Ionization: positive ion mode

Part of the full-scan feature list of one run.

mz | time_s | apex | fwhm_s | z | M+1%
223.987 | 969 | 9.1e0 | 19 | - | -
171.097 | 969 | 8.1e0 | 6 | - | -
626.212 | 969 | 8.1e0 | 9 | - | -
133.971 | 969 | 7.1e0 | 7 | - | -
145.958 | 970 | 1.7e1 | 11 | - | -
103.089 | 970 | 1.2e1 | 9 | - | -
539.193 | 970 | 3.0e0 | 10 | - | -
140.992 | 971 | 1.4e1 | 12 | - | -
408.930 | 971 | 8.1e0 | 12 | - | -
391.284 | 974 | 2.3e1 | 19 | - | -
236.163 | 974 | 1.3e1 | 11 | - | -
658.495 | 974 | 1.1e1 | 14 | - | -
245.881 | 975 | 1.7e1 | 13 | - | -
333.294 | 975 | 4.4e0 | 8 | - | -
136.017 | 976 | 1.4e1 | 8 | - | -
112.016 | 976 | 1.2e1 | 15 | - | -
195.119 | 976 | 7.1e0 | 7 | - | -
758.216 | 976 | 5.1e0 | 8 | - | -
111.517 | 976 | 5.1e0 | 8 | - | -
143.105 | 976 | 4.1e0 | 7 | - | -
106.906 | 977 | 2.1e1 | 38 | - | -
102.128 | 977 | 2.0e1 | 42 | - | -
142.097 | 977 | 1.6e1 | 30 | - | -
199.183 | 977 | 1.5e1 | 9 | - | -
145.953 | 977 | 1.5e1 | 21 | - | -
396.328 | 977 | 1.2e1 | 17 | - | -
117.963 | 977 | 8.1e0 | 11 | - | -
172.980 | 977 | 8.1e0 | 7 | - | -
218.101 | 977 | 2.0e0 | 10 | - | -
100.009 | 978 | 1.3e1 | 13 | - | -
284.907 | 978 | 1.0e1 | 13 | - | -
689.170 | 978 | 2.0e0 | 7 | - | -
103.957 | 979 | 2.4e1 | 50 | - | -
108.906 | 979 | 2.1e1 | 21 | - | -
105.957 | 979 | 1.2e1 | 13 | - | -
173.073 | 979 | 4.1e0 | 7 | - | -
122.091 | 980 | 6.6e0 | 7 | - | -
171.151 | 981 | 2.1e1 | 30 | - | -
124.087 | 981 | 9.1e0 | 23 | - | -
697.437 | 981 | 6.1e0 | 8 | - | -
335.283 | 984 | 1.2e1 | 10 | - | -
105.954 | 984 | 1.2e1 | 9 | - | -
101.501 | 984 | 9.1e0 | 7 | - | -
113.104 | 984 | 7.1e0 | 6 | - | -
445.316 | 984 | 4.1e0 | 9 | - | -
285.295 | 984 | 4.1e0 | 12 | - | -
219.173 | 985 | 3.0e0 | 7 | - | -
171.146 | 986 | 2.3e1 | 11 | - | -
111.089 | 986 | 4.1e0 | 12 | - | -
101.966 | 987 | 1.5e1 | 17 | - | -
291.260 | 987 | 6.1e0 | 5 | - | -
242.284 | 987 | 4.1e0 | 6 | - | -
186.981 | 988 | 6.1e0 | 10 | - | -
174.971 | 988 | 3.0e0 | 6 | - | -
128.032 | 989 | 3.0e0 | 14 | - | -
453.359 | 989 | 2.0e0 | 9 | - | -
106.907 | 990 | 1.9e1 | 18 | - | -
146.981 | 990 | 1.8e1 | 11 | - | -
199.177 | 990 | 1.1e1 | 12 | - | -
538.169 | 990 | 7.1e0 | 6 | - | -
270.270 | 991 | 6.1e0 | 11 | - | -
184.982 | 992 | 1.0e1 | 6 | - | -
115.088 | 992 | 3.0e0 | 21 | - | -
101.376 | 992 | 2.0e0 | 7 | - | -
136.025 | 993 | 9.1e0 | 17 | - | -
243.887 | 994 | 1.7e1 | 10 | - | -
103.085 | 994 | 1.0e1 | 14 | - | -
101.962 | 995 | 8.1e0 | 6 | - | -
115.963 | 995 | 7.6e0 | 8 | - | -
101.433 | 996 | 3.0e0 | 11 | - | -
139.987 | 998 | 3.0e0 | 11 | - | -
116.112 | 998 | 2.0e0 | 10 | - | -
100.083 | 999 | 5.7e0 | 10 | - | -
138.981 | 999 | 4.1e0 | 9 | - | -
100.509 | 1000 | 1.6e1 | 9 | - | -
105.956 | 1001 | 1.1e1 | 31 | - | -
120.059 | 1001 | 4.1e0 | 7 | - | -
113.107 | 1001 | 3.5e0 | 12 | - | -
101.509 | 1001 | 3.0e0 | 7 | - | -
242.284 | 1001 | 3.0e0 | 4 | - | -
136.018 | 1002 | 6.1e0 | 9 | - | -
145.951 | 1002 | 5.1e0 | 5 | - | -
279.159 | 1004 | 1.2e1 | 6 | - | -
143.963 | 1004 | 1.1e1 | 6 | - | -
482.400 | 1004 | 6.1e0 | 9 | - | -
184.982 | 1005 | 6.1e0 | 8 | - | -
272.255 | 1005 | 2.0e0 | 4 | - | -
199.178 | 1006 | 4.1e0 | 7 | - | -
142.099 | 1007 | 1.4e1 | 14 | - | -
120.062 | 1007 | 4.1e0 | 9 | - | -
512.424 | 1007 | 2.0e0 | 9 | - | -
100.506 | 1008 | 1.0e1 | 14 | - | -
112.085 | 1008 | 3.0e0 | 5 | - | -
102.959 | 1009 | 2.0e0 | 9 | - | -
103.955 | 1010 | 2.2e1 | 21 | - | -
101.004 | 1011 | 3.0e0 | 9 | - | -
484.385 | 1012 | 4.1e0 | 7 | - | -
114.092 | 1012 | 4.1e0 | 4 | - | -
100.013 | 1013 | 2.0e0 | 13 | - | -
145.959 | 1015 | 3.0e0 | 8 | - | -
